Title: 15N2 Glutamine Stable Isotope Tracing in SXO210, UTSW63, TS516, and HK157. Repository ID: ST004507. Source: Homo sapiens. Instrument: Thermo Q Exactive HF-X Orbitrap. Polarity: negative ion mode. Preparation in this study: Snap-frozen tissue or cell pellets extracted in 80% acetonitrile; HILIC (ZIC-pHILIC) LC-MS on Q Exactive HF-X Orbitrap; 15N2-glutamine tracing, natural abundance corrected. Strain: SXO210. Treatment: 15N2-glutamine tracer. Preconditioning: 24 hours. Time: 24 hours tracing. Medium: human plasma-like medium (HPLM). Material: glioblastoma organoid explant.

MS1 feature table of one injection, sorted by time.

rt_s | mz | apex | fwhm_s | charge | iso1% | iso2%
434 | 140.986 | 2.8e5 | 38 | - | - | -
434 | 119.038 | 6.1e4 | 8 | - | - | -
434 | 192.088 | 5.8e4 | 13 | - | - | -
435 | 165.058 | 3.1e5 | 12 | - | - | -
435 | 140.986 | 1.8e5 | 8 | - | - | -
435 | 195.044 | 1.5e5 | 8 | - | - | -
436 | 183.974 | 1.3e5 | 47 | - | - | -
436 | 141.019 | 1.2e5 | 10 | - | - | -
436 | 180.088 | 8.9e4 | 23 | - | - | -
436 | 181.029 | 6.8e4 | 12 | - | - | -
436 | 207.051 | 6.5e4 | 71 | - | - | -
436 | 286.954 | 6.5e4 | 28 | - | - | -
437 | 137.986 | 5.6e5 | 33 | - | - | -
437 | 164.979 | 3.2e5 | 16 | - | - | -
437 | 165.015 | 2.8e5 | 21 | - | - | -
437 | 155.947 | 1.4e5 | 37 | - | - | -
437 | 142.996 | 1.1e5 | 55 | - | - | -
437 | 195.906 | 7.6e4 | 23 | - | - | -
437 | 77.040 | 6.8e4 | 12 | - | - | -
438 | 171.066 | 1.0e6 | 9 | 1 | 7 | -
438 | 152.002 | 5.3e5 | 12 | - | - | -
438 | 127.076 | 2.1e5 | 9 | - | - | -
438 | 383.114 | 1.7e5 | 12 | - | - | -
438 | 174.962 | 7.8e4 | 36 | - | - | -
438 | 179.035 | 6.4e4 | 37 | - | - | -
440 | 369.098 | 1.5e5 | 10 | - | - | -
440 | 164.039 | 1.1e5 | 6 | - | - | -
440 | 456.857 | 7.2e4 | 18 | - | - | -
440 | 270.935 | 6.0e4 | 18 | - | - | -
441 | 105.019 | 9.1e5 | 9 | 1 | 4 | 8
441 | 232.979 | 8.8e5 | 30 | - | - | -
441 | 300.883 | 2.0e5 | 15 | - | - | -
441 | 216.780 | 1.6e5 | 17 | - | - | -
441 | 116.928 | 1.5e5 | 39 | - | - | -
441 | 370.868 | 1.4e5 | 3 | - | - | -
441 | 340.924 | 1.2e5 | 23 | - | - | -
441 | 234.921 | 1.1e5 | 7 | - | - | -
441 | 168.989 | 8.6e4 | 49 | - | - | -
441 | 208.993 | 8.3e4 | 6 | - | - | -
441 | 172.915 | 6.8e4 | 22 | - | - | -
441 | 192.051 | 6.7e4 | 9 | - | - | -
441 | 356.898 | 5.4e4 | 22 | - | - | -
442 | 139.984 | 8.5e5 | 6 | - | - | -
442 | 179.056 | 2.5e5 | 16 | - | - | -
442 | 298.886 | 1.9e5 | 15 | - | - | -
442 | 102.064 | 1.5e5 | 85 | - | - | -
442 | 71.014 | 1.1e5 | 18 | - | - | -
442 | 90.971 | 8.3e4 | 12 | - | - | -
442 | 149.045 | 7.4e4 | 17 | - | - | -
442 | 220.917 | 6.0e4 | 8 | - | - | -
442 | 784.149 | 5.9e4 | 7 | - | - | -
442 | 177.040 | 5.5e4 | 34 | - | - | -
442 | 286.970 | 5.3e4 | 8 | - | - | -
443 | 174.827 | 2.6e5 | 13 | - | - | -
443 | 91.030 | 1.6e5 | 8 | - | - | -
443 | 130.041 | 1.0e5 | 7 | - | - | -
443 | 118.969 | 1.0e5 | 13 | - | - | -
443 | 141.980 | 8.9e4 | 7 | - | - | -
443 | 141.019 | 8.5e4 | 10 | - | - | -
443 | 302.881 | 8.5e4 | 16 | - | - | -
443 | 133.052 | 7.2e4 | 7 | - | - | -
443 | 120.057 | 7.2e4 | 10 | - | - | -
443 | 259.921 | 6.6e4 | 17 | - | - | -
443 | 173.000 | 6.4e4 | 29 | - | - | -
443 | 93.009 | 5.4e4 | 10 | - | - | -
444 | 83.025 | 7.0e5 | 6 | - | - | -
444 | 275.054 | 4.4e5 | 16 | - | - | -
444 | 109.041 | 4.3e5 | 7 | - | - | -
444 | 116.972 | 2.7e5 | 17 | - | - | -
444 | 132.057 | 2.0e5 | 7 | - | - | -
444 | 95.025 | 1.4e5 | 56 | - | - | -
444 | 119.059 | 1.2e5 | 10 | - | - | -
444 | 92.025 | 1.2e5 | 9 | - | - | -
444 | 107.036 | 1.2e5 | 6 | - | - | -
444 | 134.036 | 1.1e5 | 9 | - | - | -
444 | 118.041 | 1.1e5 | 7 | - | - | -
444 | 148.051 | 1.0e5 | 8 | - | - | -
444 | 124.052 | 9.1e4 | 9 | - | - | -
444 | 123.056 | 9.0e4 | 33 | - | - | -
444 | 97.041 | 7.2e4 | 15 | - | - | -
444 | 82.030 | 6.9e4 | 9 | - | - | -
444 | 105.046 | 6.8e4 | 9 | - | - | -
444 | 218.033 | 5.8e4 | 13 | - | - | -
445 | 209.934 | 3.8e5 | 15 | - | - | -
445 | 176.826 | 2.6e5 | 9 | - | - | -
445 | 277.051 | 1.7e5 | 15 | - | - | -
445 | 418.902 | 9.5e4 | 18 | - | - | -
445 | 144.975 | 6.8e4 | 26 | - | - | -
445 | 440.883 | 6.7e4 | 16 | - | - | -
445 | 172.953 | 6.1e4 | 10 | - | - | -
445 | 132.946 | 5.9e4 | 9 | - | - | -
447 | 174.829 | 5.1e5 | 12 | - | - | -
447 | 214.783 | 1.9e5 | 17 | - | - | -
447 | 239.077 | 1.7e5 | 15 | - | - | -
447 | 272.883 | 1.4e5 | 17 | - | - | -
447 | 212.786 | 1.3e5 | 14 | - | - | -
447 | 254.961 | 1.3e5 | 28 | - | - | -
447 | 212.928 | 8.6e4 | 15 | - | - | -
447 | 212.023 | 8.4e4 | 8 | - | - | -
447 | 218.778 | 7.8e4 | 7 | - | - | -
447 | 337.898 | 7.7e4 | 18 | - | - | -
447 | 173.001 | 5.9e4 | 8 | - | - | -
447 | 434.875 | 5.3e4 | 13 | - | - | -
448 | 286.912 | 5.6e5 | 15 | - | - | -
448 | 325.184 | 4.0e5 | 21 | - | - | -
448 | 200.023 | 2.8e5 | 13 | - | - | -
448 | 288.909 | 2.7e5 | 16 | - | - | -
448 | 283.068 | 2.7e5 | 9 | - | - | -
448 | 292.891 | 2.2e5 | 15 | - | - | -
448 | 119.011 | 1.3e5 | 26 | - | - | -
448 | 125.035 | 6.8e4 | 9 | - | - | -
448 | 538.861 | 6.8e4 | 22 | - | - | -
448 | 268.901 | 6.2e4 | 15 | - | - | -
448 | 169.834 | 5.6e4 | 7 | - | - | -
449 | 187.097 | 1.0e6 | 9 | 1 | 9 | -
449 | 173.957 | 6.4e5 | 26 | - | - | -
449 | 311.169 | 4.4e5 | 22 | 1 | 15 | -
449 | 265.148 | 4.2e5 | 23 | 1 | 12 | -
449 | 174.955 | 3.8e5 | 31 | - | - | -
449 | 167.997 | 2.1e5 | 8 | - | - | -
449 | 339.200 | 1.9e5 | 20 | - | - | -
449 | 233.924 | 1.7e5 | 14 | - | - | -
449 | 239.059 | 1.2e5 | 32 | - | - | -
449 | 297.153 | 1.1e5 | 32 | - | - | -
449 | 221.025 | 9.9e4 | 24 | - | - | -
449 | 233.979 | 9.3e4 | 24 | - | - | -
449 | 292.946 | 9.1e4 | 26 | - | - | -
449 | 160.949 | 6.4e4 | 11 | - | - | -
449 | 112.016 | 6.3e4 | 10 | - | - | -
449 | 246.057 | 5.7e4 | 22 | - | - | -
450 | 167.021 | 8.4e5 | 3 | - | - | -
450 | 194.906 | 4.8e5 | 23 | - | - | -
450 | 205.029 | 4.1e5 | 6 | - | - | -
450 | 139.007 | 2.7e5 | 22 | - | - | -
450 | 136.991 | 2.4e5 | 31 | - | - | -
450 | 135.971 | 2.2e5 | 87 | - | - | -
450 | 252.884 | 1.9e5 | 10 | - | - | -
450 | 254.882 | 1.8e5 | 10 | - | - | -
450 | 137.996 | 1.3e5 | 31 | - | - | -
450 | 100.985 | 1.1e5 | 19 | - | - | -
450 | 158.970 | 1.1e5 | 40 | - | - | -
450 | 287.911 | 9.8e4 | 14 | - | - | -
450 | 96.960 | 8.1e4 | 8 | - | - | -
450 | 165.034 | 7.0e4 | 10 | - | - | -
451 | 212.065 | 6.8e5 | 14 | - | - | -
451 | 113.024 | 2.7e5 | 29 | - | - | -
451 | 316.981 | 1.9e5 | 6 | - | - | -
451 | 283.102 | 1.8e5 | 5 | - | - | -
451 | 172.992 | 1.2e5 | 13 | - | - | -
451 | 234.047 | 1.2e5 | 6 | - | - | -
451 | 250.021 | 1.2e5 | 13 | - | - | -
451 | 326.187 | 1.0e5 | 15 | - | - | -
451 | 349.072 | 9.8e4 | 7 | - | - | -
451 | 335.902 | 8.7e4 | 16 | - | - | -
451 | 365.117 | 7.5e4 | 7 | - | - | -
451 | 165.005 | 6.1e4 | 17 | - | - | -
452 | 290.088 | 3.2e5 | 10 | - | - | -
452 | 235.953 | 3.2e5 | 7 | - | - | -
452 | 304.016 | 1.7e5 | 5 | - | - | -
452 | 334.991 | 1.5e5 | 9 | - | - | -
452 | 321.069 | 9.5e4 | 6 | - | - | -
452 | 156.944 | 9.4e4 | 33 | - | - | -
452 | 411.972 | 8.7e4 | 8 | - | - | -
452 | 154.014 | 8.7e4 | 15 | - | - | -
452 | 421.028 | 8.7e4 | 13 | - | - | -
452 | 310.114 | 7.9e4 | 5 | - | - | -
452 | 123.009 | 7.5e4 | 21 | - | - | -
452 | 192.088 | 6.0e4 | 9 | - | - | -
453 | 288.049 | 7.7e5 | 8 | - | - | -
453 | 165.015 | 4.7e5 | 16 | - | - | -
453 | 112.017 | 3.6e5 | 6 | - | - | -
453 | 228.039 | 2.6e5 | 11 | - | - | -
453 | 239.003 | 2.2e5 | 8 | - | - | -
453 | 131.046 | 1.9e5 | 8 | - | - | -
453 | 155.037 | 1.4e5 | 39 | - | - | -
453 | 257.925 | 1.0e5 | 22 | - | - | -
453 | 79.957 | 1.0e5 | 11 | - | - | -
453 | 305.095 | 1.0e5 | 8 | - | - | -
453 | 229.071 | 9.7e4 | 10 | - | - | -
453 | 99.020 | 8.8e4 | 32 | - | - | -
453 | 239.140 | 7.0e4 | 16 | - | - | -
453 | 139.015 | 6.9e4 | 11 | - | - | -
453 | 166.062 | 6.8e4 | 8 | - | - | -
453 | 123.904 | 6.0e4 | 34 | - | - | -
455 | 241.092 | 2.2e5 | 8 | - | - | -
455 | 452.139 | 2.2e5 | 9 | - | - | -
455 | 96.977 | 1.4e5 | 21 | - | - | -
455 | 169.098 | 1.4e5 | 16 | - | - | -
455 | 442.168 | 1.3e5 | 7 | - | - | -
455 | 214.044 | 1.2e5 | 9 | - | - | -
455 | 88.045 | 1.1e5 | 9 | - | - | -
455 | 167.015 | 1.0e5 | 10 | - | - | -
455 | 164.035 | 9.7e4 | 8 | - | - | -
455 | 324.058 | 9.4e4 | 9 | - | - | -
455 | 113.061 | 5.8e4 | 10 | - | - | -
456 | 78.959 | 4.2e5 | 11 | - | - | -
456 | 436.165 | 3.6e5 | 8 | - | - | -
456 | 292.891 | 3.5e5 | 5 | - | - | -
456 | 302.101 | 3.3e5 | 8 | - | - | -
456 | 304.027 | 3.0e5 | 10 | - | - | -
456 | 341.150 | 2.9e5 | 9 | - | - | -
456 | 156.005 | 2.8e5 | 21 | - | - | -
456 | 310.125 | 2.4e5 | 8 | - | - | -
456 | 370.868 | 1.4e5 | 10 | - | - | -
456 | 96.020 | 1.4e5 | 8 | - | - | -
456 | 265.103 | 1.3e5 | 6 | - | - | -
456 | 284.110 | 1.3e5 | 7 | - | - | -
456 | 77.040 | 1.2e5 | 17 | - | - | -
456 | 201.077 | 1.1e5 | 33 | - | - | -
456 | 77.822 | 6.8e4 | 5 | - | - | -
456 | 123.020 | 6.4e4 | 40 | - | - | -
456 | 165.032 | 6.1e4 | 21 | - | - | -
457 | 261.131 | 4.4e5 | 8 | - | - | -
457 | 320.072 | 2.9e5 | 7 | - | - | -
457 | 119.037 | 2.5e5 | 7 | - | - | -
457 | 166.013 | 2.5e5 | 7 | - | - | -
457 | 540.216 | 1.9e5 | 6 | - | - | -
457 | 131.059 | 1.8e5 | 8 | - | - | -
457 | 253.009 | 1.2e5 | 10 | - | - | -
457 | 163.004 | 1.0e5 | 16 | - | - | -
457 | 149.045 | 8.9e4 | 9 | - | - | -
457 | 94.030 | 8.0e4 | 24 | - | - | -
457 | 215.039 | 7.2e4 | 8 | - | - | -
457 | 241.144 | 5.9e4 | 28 | - | - | -
458 | 171.006 | 1.0e6 | 10 | - | - | -
458 | 152.044 | 8.0e5 | 11 | - | - | -
458 | 318.096 | 6.4e5 | 8 | - | - | -
458 | 298.114 | 4.7e5 | 7 | - | - | -
458 | 76.970 | 4.1e5 | 32 | - | - | -
458 | 271.102 | 3.9e5 | 6 | - | - | -
458 | 197.022 | 3.3e5 | 10 | - | - | -
458 | 152.996 | 2.6e5 | 9 | - | - | -
458 | 283.030 | 2.0e5 | 15 | - | - | -
458 | 289.995 | 1.2e5 | 14 | - | - | -
458 | 299.026 | 1.1e5 | 26 | - | - | -
458 | 135.045 | 1.0e5 | 47 | - | - | -
458 | 191.056 | 9.5e4 | 14 | - | - | -
458 | 156.067 | 7.3e4 | 9 | - | - | -
458 | 191.067 | 6.7e4 | 7 | - | - | -
458 | 255.238 | 6.3e4 | 22 | - | - | -
459 | 168.018 | 6.9e5 | 10 | - | - | -
459 | 292.016 | 5.8e5 | 8 | - | - | -
459 | 256.095 | 5.5e5 | 10 | - | - | -
459 | 88.025 | 3.5e5 | 15 | - | - | -
459 | 225.254 | 3.4e5 | 15 | - | - | -
459 | 361.007 | 2.8e5 | 9 | - | - | -
459 | 178.072 | 2.5e5 | 17 | - | - | -
459 | 230.016 | 2.0e5 | 6 | - | - | -
459 | 336.046 | 1.8e5 | 8 | - | - | -
459 | 72.009 | 1.7e5 | 9 | - | - | -
459 | 168.043 | 1.6e5 | 9 | - | - | -
459 | 88.043 | 1.5e5 | 9 | - | - | -
459 | 129.092 | 1.3e5 | 18 | - | - | -
459 | 242.086 | 1.3e5 | 8 | - | - | -
459 | 179.014 | 1.0e5 | 15 | - | - | -
459 | 242.052 | 9.6e4 | 11 | - | - | -
459 | 156.994 | 8.9e4 | 15 | - | - | -
459 | 228.030 | 8.3e4 | 11 | - | - | -
459 | 283.191 | 8.2e4 | 13 | - | - | -
460 | 188.021 | 8.4e5 | 13 | - | - | -
460 | 333.048 | 5.9e5 | 8 | - | - | -
460 | 413.071 | 2.7e5 | 6 | - | - | -
460 | 190.018 | 2.4e5 | 13 | - | - | -
460 | 203.995 | 2.3e5 | 10 | - | - | -
460 | 95.980 | 1.9e5 | 29 | - | - | -
460 | 226.049 | 1.5e5 | 9 | - | - | -
460 | 355.010 | 1.1e5 | 7 | - | - | -
460 | 242.985 | 1.1e5 | 16 | - | - | -
460 | 277.059 | 1.1e5 | 8 | - | - | -
461 | 89.037 | 5.8e5 | 9 | - | - | -
461 | 156.001 | 5.4e5 | 69 | - | - | -
461 | 211.001 | 3.8e5 | 7 | - | - | -
461 | 166.980 | 3.8e5 | 11 | - | - | -
461 | 196.065 | 1.9e5 | 8 | - | - | -
461 | 136.863 | 1.9e5 | 10 | - | - | -
461 | 96.977 | 1.6e5 | 8 | - | - | -
461 | 215.092 | 1.5e5 | 15 | - | - | -
461 | 165.036 | 1.3e5 | 17 | - | - | -
461 | 154.967 | 1.3e5 | 10 | - | - | -
461 | 297.108 | 1.2e5 | 6 | - | - | -
463 | 252.884 | 4.5e5 | 5 | - | - | -
463 | 184.061 | 2.2e5 | 11 | - | - | -
463 | 173.830 | 1.9e5 | 8 | - | - | -
463 | 157.006 | 1.6e5 | 59 | - | - | -
463 | 202.998 | 1.5e5 | 8 | - | - | -
463 | 154.966 | 1.2e5 | 33 | - | - | -
463 | 269.248 | 1.1e5 | 19 | - | - | -
463 | 126.019 | 8.6e4 | 21 | - | - | -
464 | 80.965 | 1.0e6 | 5 | - | - | -
464 | 140.072 | 6.3e5 | 6 | - | - | -
464 | 254.882 | 5.1e5 | 5 | - | - | -
464 | 297.972 | 4.7e5 | 5 | - | - | -
464 | 110.976 | 4.0e5 | 5 | - | - | -
464 | 381.110 | 3.1e5 | 7 | - | - | -
464 | 136.863 | 3.1e5 | 7 | - | - | -
464 | 258.982 | 2.6e5 | 7 | - | - | -
464 | 171.833 | 2.2e5 | 7 | - | - | -
464 | 260.980 | 2.2e5 | 5 | - | - | -
464 | 136.891 | 2.1e5 | 14 | - | - | -
464 | 119.032 | 1.0e5 | 16 | - | - | -
464 | 123.034 | 8.9e4 | 7 | - | - | -
464 | 133.992 | 6.8e4 | 22 | - | - | -
465 | 165.058 | 1.0e6 | 11 | - | - | -
465 | 172.832 | 7.1e5 | 8 | - | - | -
465 | 83.025 | 5.5e5 | 5 | - | - | -
465 | 176.826 | 3.5e5 | 7 | - | - | -
465 | 109.041 | 3.3e5 | 8 | - | - | -
465 | 162.839 | 2.3e5 | 9 | - | - | -
465 | 77.040 | 1.9e5 | 12 | - | - | -
465 | 167.025 | 1.5e5 | 10 | - | - | -
466 | 286.978 | 1.0e6 | 11 | - | - | -
466 | 165.040 | 8.6e5 | 9 | - | - | -
466 | 183.963 | 8.5e5 | 12 | - | - | -
466 | 197.940 | 5.5e5 | 11 | - | - | -
466 | 302.928 | 5.0e5 | 10 | - | - | -
466 | 406.902 | 2.6e5 | 9 | - | - | -
466 | 319.006 | 2.5e5 | 6 | - | - | -
466 | 347.103 | 2.0e5 | 9 | - | - | -
466 | 277.931 | 1.7e5 | 11 | - | - | -
466 | 239.924 | 1.4e5 | 10 | - | - | -
466 | 173.045 | 1.3e5 | 14 | - | - | -
466 | 580.971 | 1.3e5 | 8 | - | - | -
466 | 113.287 | 1.1e5 | 8 | - | - | -
466 | 332.922 | 1.0e5 | 5 | - | - | -
467 | 314.905 | 9.6e5 | 10 | - | - | -
467 | 110.899 | 9.2e5 | 15 | - | - | -
467 | 311.912 | 6.9e5 | 8 | - | - | -
467 | 199.954 | 3.4e5 | 8 | - | - | -
467 | 333.915 | 2.6e5 | 14 | - | - | -
467 | 126.031 | 2.3e5 | 22 | - | - | -
467 | 309.171 | 2.0e5 | 18 | - | - | -
467 | 268.012 | 1.4e5 | 7 | - | - | -
467 | 91.029 | 1.3e5 | 23 | - | - | -
467 | 344.936 | 1.2e5 | 9 | - | - | -
467 | 98.985 | 8.5e4 | 5 | - | - | -
468 | 336.898 | 1.1e6 | 8 | 1 | 24 | 15
468 | 88.004 | 1.0e6 | 15 | - | - | -
468 | 135.945 | 7.3e5 | 226 | - | - | -
468 | 112.985 | 4.9e5 | 11 | - | - | -
468 | 174.964 | 4.5e5 | 6 | - | - | -
468 | 145.050 | 4.3e5 | 11 | - | - | -
468 | 287.911 | 4.3e5 | 7 | - | - | -
468 | 131.035 | 4.1e5 | 12 | - | - | -
468 | 111.947 | 4.0e5 | 9 | - | - | -
468 | 335.902 | 3.5e5 | 6 | - | - | -
468 | 233.924 | 3.2e5 | 8 | - | - | -
468 | 143.035 | 2.9e5 | 11 | - | - | -
468 | 125.001 | 2.8e5 | 7 | - | - | -
468 | 396.865 | 2.6e5 | 6 | - | - | -
468 | 140.976 | 2.6e5 | 3 | - | - | -
468 | 234.921 | 2.5e5 | 12 | - | - | -
468 | 144.870 | 2.4e5 | 8 | - | - | -
468 | 268.901 | 2.4e5 | 8 | - | - | -
468 | 236.928 | 2.1e5 | 9 | - | - | -
468 | 146.867 | 2.1e5 | 9 | - | - | -
468 | 289.908 | 1.9e5 | 5 | - | - | -
468 | 165.971 | 1.1e5 | 7 | - | - | -
468 | 77.867 | 9.6e4 | 18 | - | - | -
469 | 254.938 | 8.7e5 | 8 | - | - | -
469 | 70.946 | 8.6e5 | 7 | - | - | -
469 | 72.943 | 8.4e5 | 8 | - | - | -
469 | 125.007 | 8.3e5 | 9 | - | - | -
469 | 162.982 | 6.3e5 | 15 | - | - | -
469 | 197.958 | 6.2e5 | 7 | - | - | -
469 | 234.931 | 5.7e5 | 9 | - | - | -
469 | 212.928 | 4.9e5 | 9 | - | - | -
469 | 225.254 | 4.9e5 | 19 | - | - | -
469 | 187.097 | 4.6e5 | 11 | - | - | -
469 | 72.993 | 4.1e5 | 15 | - | - | -
469 | 253.942 | 3.8e5 | 7 | - | - | -
469 | 125.004 | 3.3e5 | 11 | - | - | -
469 | 251.018 | 2.7e5 | 8 | - | - | -
469 | 118.992 | 2.3e5 | 16 | - | - | -
469 | 310.902 | 2.3e5 | 6 | - | - | -
469 | 112.896 | 2.3e5 | 14 | - | - | -
469 | 164.839 | 2.0e5 | 8 | - | - | -
469 | 343.995 | 1.5e5 | 9 | - | - | -
469 | 110.025 | 1.2e5 | 87 | - | - | -
469 | 106.981 | 1.2e5 | 7 | - | - | -
469 | 151.026 | 1.1e5 | 6 | - | - | -
470 | 116.035 | 8.0e5 | 12 | - | - | -
470 | 290.088 | 7.8e5 | 9 | - | - | -
470 | 259.920 | 6.2e5 | 10 | - | - | -
470 | 134.894 | 5.4e5 | 17 | - | - | -
470 | 246.057 | 5.3e5 | 17 | - | - | -
470 | 124.011 | 4.5e5 | 5 | - | - | -
470 | 380.905 | 4.4e5 | 10 | - | - | -
470 | 251.945 | 4.0e5 | 8 | - | - | -
470 | 89.009 | 3.7e5 | 14 | - | - | -
470 | 137.940 | 3.6e5 | 11 | - | - | -
470 | 273.000 | 3.1e5 | 10 | - | - | -
470 | 124.016 | 3.0e5 | 7 | - | - | -
470 | 260.918 | 2.9e5 | 10 | - | - | -
470 | 176.056 | 2.9e5 | 7 | - | - | -
470 | 144.992 | 2.9e5 | 24 | - | - | -
470 | 123.999 | 2.4e5 | 8 | - | - | -
470 | 132.946 | 2.4e5 | 9 | - | - | -
470 | 171.834 | 2.2e5 | 6 | - | - | -
470 | 315.905 | 1.8e5 | 9 | - | - | -
470 | 138.019 | 1.5e5 | 121 | - | - | -
